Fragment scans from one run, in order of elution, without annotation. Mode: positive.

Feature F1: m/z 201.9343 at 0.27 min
intense (above 30% of base peak): m/z 201.9357
moderate (5-30%): m/z 129.1385,140.9148
faint (below 5%): m/z 76.0416,126.0244,130.1430,156.8882

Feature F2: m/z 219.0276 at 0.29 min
intense (above 30% of base peak): m/z 156.8864,219.0268
moderate (5-30%): m/z 86.0317,86.1005,104.1081,158.8862,160.9468,172.9708,177.0238,197.9604,202.0104

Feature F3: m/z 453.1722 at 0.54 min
intense (above 30% of base peak): m/z 132.1037,322.0816
moderate (5-30%): m/z 113.0353,137.0469,174.0403,194.0470,212.0038,212.0603,240.0291,240.0502,258.0604,276.0716,277.0766,286.0567,304.0680,323.0854,369.0145,378.0464

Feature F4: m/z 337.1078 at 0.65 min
intense (above 30% of base peak): m/z 337.1048
moderate (5-30%): m/z 97.0230,192.0044,200.8457,209.0023,215.9096,228.9912,231.0435,240.0574,243.0035,260.1421,268.9708,289.0715,291.0383,331.2075,335.1991
faint (below 5%): m/z 235.0873,296.7575

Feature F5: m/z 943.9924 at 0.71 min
intense (above 30% of base peak): m/z 943.9899
moderate (5-30%): m/z 159.0281,271.0456,284.0486,301.0793,372.1727,421.3279,467.9255,517.8198,615.9625,709.8587,711.2061,749.9300,750.9422,776.7283,784.3009,810.9229,831.4360

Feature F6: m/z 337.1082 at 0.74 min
intense (above 30% of base peak): m/z 337.1071
moderate (5-30%): m/z 130.0513,174.0907,188.9191,202.9621,215.0134,223.0113,231.0018,239.0497,266.9497,292.9674,316.7277,324.8451,335.0495,335.1966
faint (below 5%): m/z 167.9682,320.0190

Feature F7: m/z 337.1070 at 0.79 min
intense (above 30% of base peak): m/z 337.1020
moderate (5-30%): m/z 113.0319,204.9809,229.0205,230.0318,235.9849,239.0191,252.9943,260.8731,291.0129,324.8807,331.2225
faint (below 5%): m/z 176.0426,260.9958,292.9508

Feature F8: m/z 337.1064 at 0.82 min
intense (above 30% of base peak): m/z 337.1078
moderate (5-30%): m/z 166.0507,177.0354,187.0685,216.9827,223.9193,244.9470,267.2912,272.9705,286.0568,289.1193,293.0077,302.0890,318.9489,323.9723,327.3128,329.1181
faint (below 5%): m/z 278.9332

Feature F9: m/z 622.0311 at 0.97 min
intense (above 30% of base peak): m/z 622.0329
moderate (5-30%): m/z 245.9370,540.0090,558.0202
faint (below 5%): m/z 246.9212,265.9437,274.9330,292.9302,311.9480,331.9515,349.9718,393.9727,404.9362,415.9734,455.9912,477.9924,532.9489,540.9941

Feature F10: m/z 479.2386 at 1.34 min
intense (above 30% of base peak): m/z 479.2381
moderate (5-30%): m/z 129.1097,134.0501,145.0131,166.0904,177.0288,217.0839,226.0765,239.1531,249.0744,288.0263,291.0675,310.9520,341.1636,356.2615,387.0992,392.2450,412.2267

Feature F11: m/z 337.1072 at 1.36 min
intense (above 30% of base peak): m/z 337.1068
moderate (5-30%): m/z 84.0439,84.0806,132.0114,163.8916,173.0967,175.0299,192.9979,207.1218,232.9814,240.1481,274.8771,276.0728,281.1096,300.1076,314.9708,316.1717,319.3056

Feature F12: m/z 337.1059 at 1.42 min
intense (above 30% of base peak): m/z 337.1040
moderate (5-30%): m/z 84.0796,129.1036,130.0534,130.1016,134.0577,145.0995,148.0617,175.1232,205.1379,226.1231,241.0854,266.2312,288.0625,290.1172,295.1234,303.1641,312.0711

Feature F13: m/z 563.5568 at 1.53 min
intense (above 30% of base peak): m/z 136.0635,332.0508,428.0379,563.5560
moderate (5-30%): m/z 102.0525,148.0641,188.0780,245.0611,312.0459,366.2947,379.2482,395.0108,472.5538,507.9953,515.2798,558.7702,559.4451,561.2912

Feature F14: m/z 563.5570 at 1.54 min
intense (above 30% of base peak): m/z 129.1042,130.0517,136.0608,314.0374,412.0121,428.0321,508.0031,563.5569
moderate (5-30%): m/z 148.0683,148.9621,259.0939,343.1721,368.1870,444.9681,469.7289,471.1802,544.3580,561.3111

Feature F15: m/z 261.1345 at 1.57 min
intense (above 30% of base peak): m/z 261.1331
moderate (5-30%): m/z 86.0978,198.1172,244.1211
faint (below 5%): m/z 87.1011,126.0901,132.1029,176.0707,189.0148,204.0025,209.0144,212.1089,224.0899,230.0847,241.1172,243.1340,252.9261,258.9850

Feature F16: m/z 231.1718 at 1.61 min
intense (above 30% of base peak): m/z 231.1748
moderate (5-30%): m/z 85.0239,90.0523,95.0871,138.1316,144.9610,152.0678,161.9607,165.9607,171.0647,173.0784,185.1475,185.1654,203.1788,206.0022,207.0315,221.1065,229.0972

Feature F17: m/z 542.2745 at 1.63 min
intense (above 30% of base peak): m/z 542.2760
moderate (5-30%): m/z 157.1340,185.0579,185.0932,197.1333,235.1483,339.9543,411.1686,456.2869,480.2795,498.4966,507.4982,511.5753,524.2599,526.5060,537.4645,539.5972,540.2831

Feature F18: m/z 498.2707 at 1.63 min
intense (above 30% of base peak): m/z 187.1460,215.1411
moderate (5-30%): m/z 86.0970,129.1032,139.0872,171.1107,185.1284,188.1448,212.1071,212.1378,216.1436,309.0951,436.2363,444.4612,444.7413,495.2572,496.5699,498.2733

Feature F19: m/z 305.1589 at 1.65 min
intense (above 30% of base peak): m/z 305.1581
moderate (5-30%): m/z 76.0210,84.0458,129.1033,130.0536,132.0980,169.0609,188.0774,190.9681,200.9590,219.0673,225.9712,252.1461,274.0603,275.0533,297.0477,303.1098,303.1335

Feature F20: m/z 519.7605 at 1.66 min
intense (above 30% of base peak): m/z 148.0597,157.1341,185.1280,276.1234,314.1723,460.2036,482.2617,483.2664,519.7612
moderate (5-30%): m/z 86.0986,169.0984,258.1064,259.0950,325.1872,418.6947,427.6977,443.1777,454.2600

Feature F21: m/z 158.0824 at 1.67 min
intense (above 30% of base peak): m/z 158.0844
moderate (5-30%): m/z 95.0364,100.0434,106.9930,112.0640,112.0758,116.0716,131.0205,131.9758,139.0304,147.9988

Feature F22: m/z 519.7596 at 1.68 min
intense (above 30% of base peak): m/z 86.0996,87.1038,130.0510,139.0862,148.0615,157.1360,169.0662,174.1364,185.1079,185.1326,209.0937,217.0898,242.0786,314.1809,315.1837,370.0988,482.2646,517.8449

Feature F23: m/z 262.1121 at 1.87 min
intense (above 30% of base peak): m/z 262.1111
moderate (5-30%): m/z 83.0833,100.0203,107.0824,120.0144,126.0919,131.0028,156.0880,187.0215,193.0125,199.0359,203.1292,211.0116,212.0446,222.0690,222.1649,238.0349,245.0838

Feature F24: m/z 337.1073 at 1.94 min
intense (above 30% of base peak): m/z 337.1061
moderate (5-30%): m/z 93.0576,123.0814,165.0980,168.0558,179.0521,204.0439,205.0327,215.0266,228.9839,276.1486,283.0112,296.1755,303.0148,308.1119,315.2723,329.6666,334.8151

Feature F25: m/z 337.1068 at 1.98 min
intense (above 30% of base peak): m/z 337.1048
moderate (5-30%): m/z 102.0532,119.0651,126.0239,130.0891,137.0123,145.0866,188.0726,220.0271,221.0271,239.1502,252.1198,259.1330,274.1089,274.9794,317.1482,319.2090,331.9852

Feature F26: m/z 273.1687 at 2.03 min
intense (above 30% of base peak): m/z 273.1685
moderate (5-30%): m/z 90.0336,140.1020,185.9816,208.1449,210.1532,224.1034,227.0366,229.9624,244.1172,251.0731,253.2615,259.1069,264.0282,271.1563
faint (below 5%): m/z 127.0987,256.1362

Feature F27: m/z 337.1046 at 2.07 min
intense (above 30% of base peak): m/z 337.1060
moderate (5-30%): m/z 100.0429,123.0829,142.0343,216.9507,219.0632,229.1049,262.9996,274.0001,275.0792,279.9883,323.9968,335.1444
faint (below 5%): m/z 84.9589,112.1128,253.9547,258.0659,275.1339

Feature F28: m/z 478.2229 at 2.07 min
intense (above 30% of base peak): m/z 86.0982,153.1322,331.1332,331.1680,349.1383,349.1712,478.2186
moderate (5-30%): m/z 130.0540,177.0347,205.1060,249.1557,349.1900,377.1108,403.1989,421.2350,443.2215,459.6682,473.9370

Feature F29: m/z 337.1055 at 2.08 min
intense (above 30% of base peak): m/z 337.1100
moderate (5-30%): m/z 113.0919,132.0898,138.1314,148.0577,164.0786,187.9569,213.0168,218.0033,222.1482,234.2825,250.0616,253.0156,274.0887,278.8911,315.0803,317.0875,319.2848

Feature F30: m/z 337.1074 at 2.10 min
intense (above 30% of base peak): m/z 337.1057
moderate (5-30%): m/z 141.0667,167.1127,169.0079,174.9978,217.1026,232.0420,237.1092,238.1893,242.9808,267.0443,267.9985,268.7146,274.9952,302.1124,320.1226,320.1599,335.2153

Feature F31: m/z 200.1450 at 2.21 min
intense (above 30% of base peak): m/z 200.1436
moderate (5-30%): m/z 125.9954,128.0286,137.0955,154.1227,160.9664,170.0974,171.1030,188.0423

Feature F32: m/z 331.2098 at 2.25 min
intense (above 30% of base peak): m/z 331.2114
moderate (5-30%): m/z 149.0607,193.9948,210.8677,286.1571
faint (below 5%): m/z 86.0045,109.0976,148.0421,193.0266,229.9207,232.9644,241.1685,249.0540,253.1467,282.9486,287.1581,295.0677,308.9926

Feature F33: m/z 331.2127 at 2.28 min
intense (above 30% of base peak): m/z 149.0580,331.2094
moderate (5-30%): m/z 83.0450,121.0787,147.0793,149.9988,150.0641,150.1049,151.1158,154.0570,186.0287,193.9969,252.0627,259.0226,266.0449,310.1979,318.1581,329.1974

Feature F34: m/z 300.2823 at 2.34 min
intense (above 30% of base peak): m/z 300.2824
moderate (5-30%): m/z 107.0805,135.0795,137.1283,140.1406,161.1045,177.0349,182.9917,207.1012,211.0773,213.9094,231.1053,235.0515,238.1491,247.0832,267.0194,282.1544,296.1155

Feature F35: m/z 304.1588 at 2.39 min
intense (above 30% of base peak): m/z 302.1428,304.1581
moderate (5-30%): m/z 97.0676,121.1013,154.1248,156.1035,171.0136,178.9465,181.0877,193.0232,201.0060,215.9021,233.0037,239.0484,246.0017,246.1170,281.0590,298.1465

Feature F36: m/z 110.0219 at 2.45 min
intense (above 30% of base peak): m/z 87.0057
moderate (5-30%): m/z 96.0106,100.0154

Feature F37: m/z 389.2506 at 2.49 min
intense (above 30% of base peak): m/z 389.2514
moderate (5-30%): m/z 113.0586,114.0545,119.0870,130.0534,136.0653,147.0574,149.0240,310.8713,332.9755,334.9896,342.2084,358.6555,368.3846,372.1727,378.3465,387.1752,387.2308

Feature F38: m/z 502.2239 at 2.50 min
intense (above 30% of base peak): m/z 373.1823,502.2250
moderate (5-30%): m/z 78.0173,79.0491,134.0274,156.0612,161.1346,162.0152,177.0327,178.0369,181.0590,256.9774,376.1121,412.2433,439.1992,457.8864,464.2824,472.1146

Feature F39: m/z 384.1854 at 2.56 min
intense (above 30% of base peak): m/z 384.1846
moderate (5-30%): m/z 116.0685,190.9987,192.0324,229.9111,233.1946,235.0703,240.9422,244.0678,247.0851,259.1685,265.7490,313.2081,319.1067,342.1237,342.1721,349.0177,367.2705

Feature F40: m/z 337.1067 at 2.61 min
intense (above 30% of base peak): m/z 337.1035
moderate (5-30%): m/z 133.0769,139.0771,167.9891,187.1086,197.0465,201.0922,203.9995,219.1023,223.0997,235.1330,236.1127,264.1286,275.9212,288.0578,292.2764,321.7797,335.2342

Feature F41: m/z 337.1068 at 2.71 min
intense (above 30% of base peak): m/z 337.1063
moderate (5-30%): m/z 171.9844,178.0791,186.0155,186.9858,187.1120,207.0214,217.0009,222.2288,254.1138,255.1735,269.0183,283.0824,301.1090,319.2796,324.0771,335.1499,335.2035

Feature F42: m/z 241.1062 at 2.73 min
intense (above 30% of base peak): m/z 241.1068
moderate (5-30%): m/z 105.0265,123.1129,134.0152,152.9257,164.0689,193.0392,204.0346,207.0994,215.0160,225.0682
faint (below 5%): m/z 183.0206,203.0237,225.1656

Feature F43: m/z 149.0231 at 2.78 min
intense (above 30% of base peak): m/z 149.0245
moderate (5-30%): m/z 120.0282,121.0261,122.0219,132.1033

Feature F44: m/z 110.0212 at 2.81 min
intense (above 30% of base peak): m/z 87.0051,96.0112
moderate (5-30%): m/z 84.0118,90.0092,95.0143,99.0126,100.0304

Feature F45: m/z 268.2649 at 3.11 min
intense (above 30% of base peak): m/z 268.2636
moderate (5-30%): m/z 100.0755,102.0631,130.9987,135.0767,157.0005,194.0416,209.1162,220.0662,244.1043
faint (below 5%): m/z 176.1463,233.1615

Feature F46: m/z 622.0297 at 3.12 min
intense (above 30% of base peak): m/z 622.0275
moderate (5-30%): m/z 393.9696,413.9772,540.0078
faint (below 5%): m/z 126.0248,127.0319,165.9733,206.9720,247.9344,258.1346,352.9287,363.2090,453.2060,475.9906,506.0130,567.1508,602.0299,611.6869

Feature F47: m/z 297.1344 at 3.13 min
intense (above 30% of base peak): m/z 133.0674
moderate (5-30%): m/z 105.0652,109.0980,123.0854,158.9999,164.0285,175.1558,214.0220,226.1109,232.0721,239.9800,273.6967,275.9304,275.9832,279.1249,279.2034,281.1460,281.2057

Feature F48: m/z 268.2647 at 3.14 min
intense (above 30% of base peak): m/z 268.2649
moderate (5-30%): m/z 95.0769,100.0739,147.1231,177.1609,193.0129,204.9606,208.1739,214.1615,221.0371,223.1008,237.8708,237.9179,238.9846,239.1485,245.0720,247.0109,255.1088

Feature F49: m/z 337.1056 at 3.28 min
intense (above 30% of base peak): m/z 337.1077
moderate (5-30%): m/z 114.0693,116.0695,119.0853,126.0124,182.9951,225.0397,230.2717,231.0469,238.9862,259.0854,268.9111,292.9431,293.1370,313.1992,326.9332,335.0658,335.2065

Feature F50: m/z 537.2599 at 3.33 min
intense (above 30% of base peak): m/z 119.0859,123.0557,135.0819,415.2125
moderate (5-30%): m/z 120.0896,129.0547,281.1405,416.2139
faint (below 5%): m/z 124.0602,282.1459,417.2153,437.1958

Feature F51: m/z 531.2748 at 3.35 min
intense (above 30% of base peak): m/z 119.0863
moderate (5-30%): m/z 120.0897,133.0658,263.1287,531.2752
faint (below 5%): m/z 135.0807,264.1332,397.2027,411.1803

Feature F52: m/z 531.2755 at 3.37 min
intense (above 30% of base peak): m/z 119.0859,531.2747
moderate (5-30%): m/z 118.0874,120.0895,133.0663,263.1297,397.2013
faint (below 5%): m/z 114.0657,116.0736,135.0803,264.1296,307.1197,411.1906,415.2136,437.1965

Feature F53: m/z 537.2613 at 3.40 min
intense (above 30% of base peak): m/z 119.0883,123.0550,135.0813,415.2142
moderate (5-30%): m/z 105.1119,120.0909,124.0564,129.0593,184.0726,203.1097,249.0438,281.1428,357.0600,397.0338,445.1545,454.0099,483.2088,537.2548

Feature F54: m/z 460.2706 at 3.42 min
intense (above 30% of base peak): m/z 104.1078,119.0853,135.0812,393.6941
moderate (5-30%): m/z 117.8689,158.1064,184.0824,242.1057,281.1567,313.1225,337.0947,361.2451,374.1559,415.2049,421.8095,430.5176,450.3033,457.3174

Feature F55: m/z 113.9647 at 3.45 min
intense (above 30% of base peak): m/z 90.0265,108.9668

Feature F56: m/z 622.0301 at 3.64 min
intense (above 30% of base peak): m/z 622.0318
moderate (5-30%): m/z 246.9249,351.9635,361.2667,362.2766,540.0037
faint (below 5%): m/z 102.0492,142.0328,252.9335,265.8500,289.9466,290.0193,293.8665,295.9087,413.9784,455.9863,477.9885,545.5043

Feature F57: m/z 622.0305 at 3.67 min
intense (above 30% of base peak): m/z 622.0286
moderate (5-30%): m/z 81.0691,189.1650,245.9365,246.9232,247.9316,261.0366,287.2425,317.0639,335.0786,351.9626,361.2449,361.2792,362.2788,455.9892,477.9886,540.0064,619.3021

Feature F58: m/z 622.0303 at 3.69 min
intense (above 30% of base peak): m/z 361.2761,622.0274
moderate (5-30%): m/z 119.0859,155.0127,171.1186,269.2281,287.2423,335.0738,362.2826,540.0086,603.2947
faint (below 5%): m/z 145.1000,159.1200,203.1810,261.0400,316.3188,317.0668,456.0041

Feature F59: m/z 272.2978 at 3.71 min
intense (above 30% of base peak): m/z 272.2975
faint (below 5%): m/z 115.0394,149.8728,161.0114,161.0296,165.1086,190.0233,214.9366,227.0727,244.1424,244.8887,247.1115,250.0764,253.1585,254.2903,270.1797

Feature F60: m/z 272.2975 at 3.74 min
intense (above 30% of base peak): m/z 272.2958
moderate (5-30%): m/z 126.0286,184.1328,224.1329,230.1134,233.0456,254.2844
faint (below 5%): m/z 136.9262,151.9993,154.9416,165.9924,190.9621,206.0740,210.0291,234.9941,242.1477,270.1995,270.2773

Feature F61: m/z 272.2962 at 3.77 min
intense (above 30% of base peak): m/z 272.2955
moderate (5-30%): m/z 154.9439,190.9626,210.9691,228.2195,230.0923,230.2530,270.1758
faint (below 5%): m/z 117.0190,118.9226,147.1187,149.0205,172.9024,199.0674,228.9771,230.9713,242.1470,261.1171

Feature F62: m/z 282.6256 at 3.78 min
intense (above 30% of base peak): m/z 118.9204,154.9431,172.9506,192.9572,228.9851
moderate (5-30%): m/z 85.0275,87.0216,123.1148,136.9304,136.9498,143.0855,194.9582,208.9947,210.9696,218.9627,219.1992,237.0762,270.0911

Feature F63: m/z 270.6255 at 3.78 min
intense (above 30% of base peak): m/z 115.9635,136.9251,154.9429,156.9563,169.0298,172.9555,173.0127,190.9621,197.9982,208.9735,210.0013,210.9694,211.1346,212.9841,216.9826,228.9845,233.9743,255.1469

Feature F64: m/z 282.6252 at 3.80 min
intense (above 30% of base peak): m/z 136.9288,154.9433,190.9636,196.9585
moderate (5-30%): m/z 81.0861,97.1017,172.9226,197.0846,197.9743,223.0061,227.9772,229.9902,236.0393,237.0790,245.1040,247.0859,248.2451,255.0143

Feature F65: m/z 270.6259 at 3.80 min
intense (above 30% of base peak): m/z 114.0630,117.9988,118.9223,121.1060,154.9316,154.9500,172.1160,172.9570,176.0435,177.1289,182.0876,190.9670,203.0199,228.9816,237.0900,241.1552,247.9908,251.0944

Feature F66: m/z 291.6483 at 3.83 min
intense (above 30% of base peak): m/z 104.1054,109.0986,111.0790,124.9995,154.9432,172.9540,178.0105,184.0771,219.0722,240.1023,260.0136,283.1598,290.1007
moderate (5-30%): m/z 110.9776,131.0724,139.0753,216.9760,276.0616

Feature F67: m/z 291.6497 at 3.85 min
intense (above 30% of base peak): m/z 134.9922,135.0847,147.9879,148.0053,181.0295,184.0766,190.9554,203.1721,211.9600,216.9883,224.0592,227.9601,228.9818,229.9777,247.9873,254.0827,260.9588,271.9828

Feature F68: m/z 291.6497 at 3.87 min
intense (above 30% of base peak): m/z 120.0922,141.1576,147.0825,150.0368,150.0675,158.0364,162.9477,165.1618,169.9966,184.0771,228.9785,240.1006,257.0083,258.1144,266.9742,272.1727,285.0927,286.0635

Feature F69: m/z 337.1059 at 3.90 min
intense (above 30% of base peak): m/z 337.1047
moderate (5-30%): m/z 147.1174,184.9662,186.9672,217.0852,221.1207,226.0761,243.0132,246.9094,254.0059,289.1543,291.1149,291.6984,292.1052,292.8617,317.1296,331.2206,335.1848

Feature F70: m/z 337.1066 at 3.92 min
intense (above 30% of base peak): m/z 337.1036
moderate (5-30%): m/z 149.0116,158.0307,190.9593,205.0325,213.9318,220.1437,234.1823,235.1339,240.1060,268.7235,277.1633,292.1500,294.9613,316.0957,318.3451,324.0450,331.2242

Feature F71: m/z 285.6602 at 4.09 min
intense (above 30% of base peak): m/z 184.0778,277.1552
moderate (5-30%): m/z 85.1036,104.1136,127.0716,131.0018,153.9205,154.0926,154.9418,167.0450,179.0062,179.9771,180.9622,198.9705,210.9688,216.9848,259.1572,281.8413

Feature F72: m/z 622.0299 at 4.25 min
intense (above 30% of base peak): m/z 622.0317
moderate (5-30%): m/z 184.0740,246.9185,247.9017,285.9531,285.9787,312.8995,527.1544,540.0071,573.3566,573.7401,618.4045,619.3672
faint (below 5%): m/z 123.1208,288.9331,448.8741,449.7803,572.9827

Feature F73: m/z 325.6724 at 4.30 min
intense (above 30% of base peak): m/z 184.0739,290.1656
moderate (5-30%): m/z 97.0308,131.0779,135.0062,166.9547,167.0518,208.1825,234.0347,254.9964,266.1182,268.8362,280.8041,281.1620,282.3219,291.1718,302.1799,309.2022

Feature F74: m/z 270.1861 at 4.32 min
intense (above 30% of base peak): m/z 178.1241,193.1435
moderate (5-30%): m/z 105.0357,128.0659,135.0057,136.0748,141.0731,144.0813,152.0604,192.1416,199.1364,205.0000,207.0222,208.1145,214.1580,229.2116,239.0519,241.1485

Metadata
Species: Mus musculus
MS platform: Bruker impact HD (Q-TOF)
Preparation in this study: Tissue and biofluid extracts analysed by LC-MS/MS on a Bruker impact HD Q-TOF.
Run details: treatment: poly(I:C) (maternal immune stimulation); material: fetal brain; time: embryonic day 17.5
Dataset: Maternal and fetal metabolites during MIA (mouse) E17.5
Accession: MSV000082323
